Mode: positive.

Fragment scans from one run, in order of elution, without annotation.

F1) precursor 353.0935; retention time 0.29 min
m/z|Height (%)
233.0509|100
233.0861|26
191.0403|25
176.0293|17
191.0766|15
62.9821|10
158.0190|9
353.0932|8
215.0403|7
80.9480|6
177.0606|6
116.9922|6
169.9859|5
177.0247|5
171.0504|4
135.0030|4
104.0083|4
234.0539|4
175.0215|3
174.0139|3
263.0609|3
134.0188|3
173.0422|3
180.0037|3
189.0608|2
296.0718|2
178.0236|2

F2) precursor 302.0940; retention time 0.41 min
m/z|Height (%)
176.0657|100
182.0787|17
149.0185|15
143.0316|11
177.0688|5
80.9479|5
189.0870|3

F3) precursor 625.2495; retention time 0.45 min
m/z|Height (%)
385.1651|100
204.0908|79
297.1828|30
186.0794|30
272.0808|24
315.1965|18
341.1749|8
248.0806|8
222.1018|7
290.0925|6
230.0699|6
386.1662|6
246.1013|5
210.0500|4
550.1693|4
306.9167|4
292.1840|4

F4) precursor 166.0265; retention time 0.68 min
m/z|Height (%)
120.0808|100
84.9598|19
121.0842|18
102.9703|4
103.0543|4
131.0492|3

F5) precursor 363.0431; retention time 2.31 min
m/z|Height (%)
353.0595|100
363.0434|52
335.0480|31
208.0391|23
226.0500|15
354.0597|10
84.9596|7
180.0443|7
198.0549|6
317.0368|6

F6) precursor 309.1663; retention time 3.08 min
m/z|Height (%)
309.1662|100
286.9275|4
218.7718|4
166.8072|4
258.9406|3
211.8590|3
153.0970|3
76.9712|3

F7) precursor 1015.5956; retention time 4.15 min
m/z|Height (%)
462.2670|100
337.2520|39
126.0219|27
319.2420|20
463.2693|17
480.2770|8
199.1494|5
227.1430|5
208.0643|5
498.2890|5
209.1316|4
744.5568|4
159.1175|4
609.8215|3
62.9516|3
61.9067|2

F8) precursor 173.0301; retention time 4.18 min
m/z|Height (%)
150.0141|100
122.0192|58
132.0035|18
99.0032|11
148.9768|9
130.0394|5
130.9665|4
125.9609|3
86.0963|2
97.0073|2
149.9404|2

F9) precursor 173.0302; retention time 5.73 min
m/z|Height (%)
150.0141|100
122.0192|60
132.0034|18
148.9769|12
99.0032|9
149.9403|7
130.0393|5
130.9664|5
125.9615|4
100.1121|4
86.0965|4
97.0077|3
72.0811|3
173.0300|3

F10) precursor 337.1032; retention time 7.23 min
m/z|Height (%)
337.1027|100
89.0596|30
184.0727|12
80.9480|12
151.0972|10
57.0703|9
316.7500|8
188.8860|8
91.9297|8

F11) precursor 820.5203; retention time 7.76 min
m/z|Height (%)
184.0732|100
86.0964|35
146.9817|17
162.9558|15
185.0768|6
124.9997|5
71.0732|3
60.0813|3

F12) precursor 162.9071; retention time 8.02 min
m/z|Height (%)
121.1012|100
105.0333|92
107.0855|68
117.0540|55
122.0712|52
146.0747|48
93.0699|48
103.0385|43
69.9835|37
85.0289|36
50.0758|36
